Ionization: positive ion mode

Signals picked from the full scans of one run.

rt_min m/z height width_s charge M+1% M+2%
17.65 964.771 2.0e1 8 - - -
17.65 1059.772 1.4e1 3 - - -
17.66 938.756 4.9e1 8 - - -
17.66 544.472 3.1e1 4 - - -
17.66 940.818 3.1e1 3 - - -
17.66 803.777 2.4e1 4 - - -
17.66 557.452 2.4e1 6 - - -
17.66 686.430 2.3e1 5 - - -
17.66 872.802 1.8e1 5 - - -
17.66 704.688 6.0e1 6 - - -
17.66 542.551 3.9e1 7 - - -
17.66 1013.814 3.6e1 8 - - -
17.66 523.500 3.5e1 5 - - -
17.66 242.923 3.4e1 5 - - -
17.66 1450.716 3.3e1 3 - - -
17.66 754.684 2.5e1 4 - - -
17.66 478.432 2.0e1 5 - - -
17.66 763.526 1.9e1 4 - - -
17.67 1178.773 6.9e1 5 - - -
17.67 581.565 6.6e1 3 - - -
17.67 741.872 5.6e1 10 - - -
17.67 1314.746 5.6e1 6 - - -
17.67 413.267 5.4e1 16 - - -
17.67 537.509 4.3e1 4 - - -
17.67 730.695 4.2e1 5 - - -
17.67 1081.799 3.1e1 8 - - -
17.67 1217.756 2.6e1 5 - - -
17.67 774.687 1.3e1 5 - - -
17.68 702.666 6.6e1 7 - - -
17.68 651.635 6.4e1 3 - - -
17.68 560.513 6.3e1 3 - - -
17.68 698.663 5.9e1 7 - - -
17.68 587.525 5.6e1 5 - - -
17.68 561.500 4.5e1 6 - - -
17.68 571.480 4.0e1 10 - - -
17.68 1006.745 3.8e1 8 - - -
17.68 945.826 3.6e1 10 - - -
17.68 726.674 3.6e1 5 - - -
17.68 500.508 2.8e1 5 - - -
17.68 977.791 1.3e1 2 - - -
